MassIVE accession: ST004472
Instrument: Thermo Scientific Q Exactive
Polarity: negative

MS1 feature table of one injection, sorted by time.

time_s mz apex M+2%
467 594.498 1.1e5 -
467 639.000 1.1e5 -
467 694.000 6.5e5 -
467 489.490 6.0e5 -
467 447.318 2.3e5 -
467 304.978 2.2e5 -
467 359.978 2.2e5 -
467 405.992 1.9e5 -
467 413.980 1.9e5 -
467 568.995 1.6e5 -
467 678.330 1.5e5 -
467 841.000 1.2e5 -
467 925.676 1.1e5 -
467 302.981 5.4e5 -
467 571.991 1.2e5 -
467 622.664 1.1e5 -
468 837.339 3.1e5 -
468 274.482 2.5e5 -
468 406.990 2.2e5 -
468 317.162 1.3e5 -
468 624.660 1.3e5 -
468 332.478 4.7e5 -
468 657.333 1.4e5 -
469 437.486 5.8e5 -
469 252.973 4.4e5 -
469 659.996 2.3e5 -
469 425.656 2.2e5 -
469 429.650 2.1e5 -
469 767.334 1.6e5 -
469 386.480 1.5e5 -
469 534.990 1.1e5 -
469 407.989 9.1e5 -
469 383.484 8.6e5 -
469 498.324 8.0e5 -
469 463.987 7.9e5 -
469 358.980 7.8e5 -
469 515.992 7.7e5 -
469 411.983 7.7e5 -
469 694.666 6.7e5 -
469 436.487 6.6e5 -
469 384.483 6.4e5 -
469 410.984 6.3e5 -
469 838.005 5.5e5 -
469 426.987 5.0e5 -
469 551.327 4.2e5 -
469 146.967 3.9e5 -
469 276.479 3.8e5 -
469 553.324 3.4e5 -
469 783.670 2.8e5 -
469 783.004 2.5e5 -
469 518.654 2.4e5 -
469 659.331 2.3e5 -
469 785.667 2.2e5 -
469 872.008 1.7e5 -
469 874.005 1.7e5 -
469 800.007 1.6e5 -
469 297.098 1.5e5 -
469 786.333 1.5e5 -
469 329.981 1.3e5 -
469 392.318 1.2e5 -
469 305.976 7.7e5 -
469 695.998 5.5e5 -
469 696.663 4.7e5 -
469 517.323 3.8e5 -
469 697.329 3.3e5 -
469 836.673 3.1e5 -
469 326.487 2.6e5 -
469 784.336 2.5e5 -
469 766.668 2.3e5 -
469 640.997 2.3e5 -
469 697.995 2.1e5 -
469 408.654 2.0e5 -
469 412.981 1.9e5 -
469 464.320 1.7e5 -
469 837.506 1.7e5 -
469 588.659 1.6e5 -
469 660.662 1.5e5 -
469 840.667 1.4e5 -
469 643.660 1.3e5 -
470 461.990 7.5e5 -
470 408.987 7.3e5 -
470 445.987 4.6e5 -
470 465.984 3.5e5 -
470 380.489 3.1e5 -
470 463.654 2.6e5 -
470 678.995 1.3e5 -
470 426.322 3.6e5 -
470 178.949 1.7e5 -
470 694.999 1.4e5 -
470 127.943 7.4e5 -
470 428.319 4.3e5 -
470 519.986 2.1e5 -
470 765.337 1.6e5 -
470 411.317 1.4e5 -
470 166.018 1.2e5 -
471 499.655 7.1e5 -
471 110.917 4.4e5 -
471 143.970 1.2e5 -
471 128.035 5.6e5 -
471 481.322 2.7e5 -
471 553.990 2.5e5 -
471 333.477 2.0e5 -
471 458.995 1.9e5 -
471 786.999 1.6e5 -
471 502.318 1.4e5 -
471 497.991 1.3e5 -
471 586.663 1.3e5 -
471 834.676 1.1e5 -
471 872.673 1.6e5 -
471 802.004 1.4e5 -
471 534.325 1.3e5 -
472 695.332 8.1e5 -
472 435.489 6.6e5 -
472 381.487 6.4e5 -
472 445.321 4.5e5 -
472 552.658 4.0e5 -
472 551.993 3.8e5 -
472 692.669 3.8e5 -
472 501.652 2.4e5 -
472 462.323 2.3e5 -
472 692.003 2.1e5 -
472 544.490 1.9e5 -
472 307.973 1.8e5 -
472 675.667 1.7e5 -
472 800.673 1.6e5 -
472 639.666 1.5e5 -
472 460.992 8.2e5 -
472 498.990 8.1e5 -
472 91.967 8.0e5 -
472 517.989 6.3e5 -
472 516.657 4.3e5 -
472 275.481 4.1e5 -
472 496.993 4.1e5 -
472 428.985 3.4e5 -
472 277.478 2.6e5 -
472 514.993 2.4e5 -
472 587.328 1.8e5 -
472 391.652 1.4e5 -
472 927.009 1.3e5 -
472 483.319 1.3e5 -
472 478.659 1.1e5 -
472 208.061 2.7e5 -
472 440.481 1.2e5 -
473 466.983 3.7e5 -
473 479.325 1.9e5 -
473 459.993 1.9e5 -
473 555.321 1.3e5 -
473 446.652 3.6e5 -
473 838.670 3.2e5 -
473 515.326 3.1e5 -
473 550.661 2.5e5 -
473 500.987 4.0e5 -
473 838.504 1.9e5 -
473 278.476 1.3e5 -
473 328.982 1.2e5 -
474 731.998 1.8e5 -
474 764.671 1.6e5 -
474 141.029 1.5e5 -
474 143.027 1.5e5 -
474 70.965 1.5e5 -
474 176.952 1.4e5 -
474 87.999 1.2e5 -
474 72.962 1.1e5 -
474 781.007 1.1e5 -
474 263.113 2.5e5 -
474 695.664 1.5e5 -
474 676.333 1.4e5 -
475 625.993 1.4e5 -
475 142.917 1.4e5 -
475 70.926 1.3e5 -
475 623.330 1.2e5 -
475 87.946 1.1e5 -
475 144.066 1.1e5 -
477 256.039 2.8e5 -
477 137.024 2.5e5 -
477 183.999 1.1e5 -
478 79.957 1.4e5 -
478 145.050 1.2e5 -
478 93.034 2.7e5 -
478 231.992 4.2e5 -
478 152.002 3.5e5 -
478 198.954 2.6e5 -
478 258.921 1.5e5 -
478 217.984 1.4e5 -
479 226.004 1.1e5 -
479 330.919 2.4e5 42
479 224.007 1.9e5 -
479 222.010 1.6e5 -
479 282.007 1.1e5 -
480 128.892 2.8e5 -
480 96.922 1.8e5 -
480 148.007 1.2e5 -
480 115.003 2.6e5 -
480 312.908 1.3e5 -
480 108.902 1.1e5 -
480 326.110 2.5e5 -
481 208.934 6.1e5 -
481 190.037 6.0e5 -
481 140.986 4.4e5 -
481 130.889 3.1e5 44
481 210.931 2.3e5 -
481 214.072 1.5e5 -
481 137.986 1.1e5 -
481 168.066 3.8e5 -
482 325.107 1.1e5 -
482 261.088 1.9e5 -
483 191.082 4.5e5 -
483 158.040 1.5e5 -
483 115.040 4.4e5 -
483 94.965 1.8e5 -
483 141.980 1.6e5 -
483 118.041 1.3e5 -
483 235.072 7.1e5 -
483 140.986 4.0e5 -
483 116.972 3.8e5 -
483 114.031 2.6e5 -
483 183.060 1.2e5 -
484 319.139 7.7e5 -
484 411.107 4.6e5 33
484 99.008 1.4e5 -
484 90.019 1.2e5 -
484 193.013 6.1e5 33
484 85.029 2.7e5 -
484 261.097 1.5e5 -
485 320.143 1.2e5 -
485 130.996 2.4e5 -
485 276.977 2.4e5 -
485 355.116 1.8e5 -
485 189.034 4.0e5 -
485 293.078 3.7e5 -
485 128.999 3.0e5 -
485 80.965 2.5e5 -
485 195.088 1.4e5 -
486 148.040 2.2e5 -
486 297.031 2.2e5 -
486 155.911 8.0e5 85
486 192.030 2.2e5 -
486 274.002 2.0e5 -
486 159.905 1.4e5 -
486 272.034 1.4e5 -
486 265.037 1.1e5 -
486 150.056 2.5e5 -
486 191.019 2.3e5 -
486 227.999 2.2e5 -
486 321.112 1.6e5 -
486 130.957 1.5e5 -
486 225.051 1.2e5 -
487 213.051 1.2e5 -
487 208.985 8.3e5 34
487 224.067 4.4e5 -
487 287.964 3.4e5 -
487 205.049 1.9e5 -
487 243.098 1.8e5 -
487 262.058 1.5e5 -
487 170.024 1.5e5 -
487 258.055 9.0e5 -
487 294.032 4.1e5 -
487 341.032 3.1e5 -
487 329.152 2.3e5 -
487 186.924 1.8e5 -
487 343.029 1.1e5 -
488 226.012 2.9e5 -
488 111.008 1.3e5 -
488 173.009 2.8e5 -
488 87.045 2.6e5 -
488 135.894 1.9e5 -
488 71.013 1.7e5 -
488 136.891 5.1e5 -
488 305.056 4.3e5 -
488 194.045 3.5e5 -
488 256.236 1.7e5 -
488 118.969 1.4e5 -
489 225.026 2.3e5 -
489 220.032 1.9e5 -
489 435.151 1.2e5 -
489 246.056 1.8e5 -
489 138.019 4.3e5 -
489 296.029 1.4e5 -
490 110.975 1.4e5 -
490 101.060 3.9e5 -
490 227.103 1.4e5 -
493 321.051 1.5e5 -
494 211.953 1.6e5 -
495 373.034 2.2e5 -
495 153.868 1.6e5 -
495 288.018 1.1e5 -
495 73.029 7.8e5 -
495 201.802 4.8e5 -
495 158.846 2.7e5 -
495 193.815 2.5e5 -
495 223.028 2.4e5 -
495 187.861 2.3e5 -
495 256.039 2.2e5 -
495 189.858 1.6e5 -
495 166.833 1.3e5 -
495 311.040 1.2e5 -
496 243.134 1.6e5 -
496 97.965 1.1e5 -
497 85.999 4.9e5 -
498 309.043 3.0e5 -
498 632.300 2.5e5 -
499 249.097 7.8e5 -
499 155.009 4.6e5 -
499 111.020 3.4e5 -
500 115.076 3.3e5 -
501 273.066 4.7e5 -
501 236.004 1.5e5 -
501 156.018 1.4e5 -
502 336.061 1.2e5 -
502 74.024 1.1e5 -
502 89.051 1.1e5 -
503 83.025 4.5e5 -
503 250.047 1.4e5 -
503 130.051 7.0e5 -
503 74.024 1.2e5 -
503 89.052 1.1e5 -
504 88.997 1.5e5 -
505 124.984 3.1e5 -
505 276.066 2.1e5 -
507 89.051 1.7e5 -
507 267.095 1.4e5 -
507 143.107 3.3e5 -
508 176.002 2.3e5 -
508 162.042 5.1e5 -
509 279.232 4.7e5 -
509 281.248 4.4e5 -
509 283.264 4.1e5 -
510 103.074 1.5e5 -
511 127.001 1.4e5 -
511 103.073 1.3e5 -
512 90.027 4.8e5 -
512 104.043 4.5e5 -
512 92.034 9.1e5 -
513 88.997 2.1e5 -
513 185.043 1.2e5 -
515 89.051 1.8e5 -
515 103.074 1.4e5 -
518 174.016 2.5e5 -
518 191.044 1.4e5 -
519 99.009 4.1e5 -
519 164.137 2.2e5 -
520 164.004 2.5e5 -
521 151.026 8.5e5 -
522 214.021 1.5e5 -
522 267.073 4.4e5 -
522 144.103 2.1e5 -
523 164.139 4.0e5 -
523 88.040 1.6e5 -
524 119.947 4.5e5 -
524 201.088 1.3e5 -
525 130.051 3.0e5 -
525 164.002 3.5e5 -
525 186.103 3.3e5 -
525 217.998 1.9e5 -
525 88.040 2.4e5 -
526 119.035 1.5e5 -
527 164.002 3.0e5 -
528 130.087 3.1e5 -
528 217.997 3.5e5 -
528 219.077 1.9e5 -
528 142.998 1.5e5 -
528 281.249 1.1e5 -
528 218.207 5.4e5 -
528 164.139 4.4e5 -
528 101.060 3.7e5 -
529 218.203 4.7e5 -
529 119.035 3.0e5 -
530 88.040 6.8e5 -
530 278.058 1.8e5 -
530 142.066 1.2e5 -
530 280.950 1.1e5 -
530 140.963 1.1e5 -
530 322.077 5.6e5 -
530 364.123 1.9e5 -
530 244.099 1.3e5 -
531 303.080 7.4e5 -
531 88.040 7.2e5 -
531 445.199 4.4e5 -
531 83.025 3.7e5 -
531 119.947 3.3e5 -
531 115.076 2.8e5 -
532 459.195 1.4e5 -
532 334.020 1.1e5 -
532 276.061 6.0e5 -
532 164.137 5.5e5 -
532 164.002 5.2e5 -
532 303.029 4.6e5 7
532 119.035 4.1e5 -
532 142.020 3.6e5 -
532 321.080 1.5e5 -
532 300.106 2.6e5 -
533 73.029 5.7e5 -
533 115.076 2.9e5 -
533 116.050 3.5e5 -
534 83.025 3.5e5 -
534 203.175 1.3e5 -
534 88.040 5.5e5 -
534 164.002 4.4e5 -
534 281.249 1.5e5 -
535 106.041 1.3e5 -
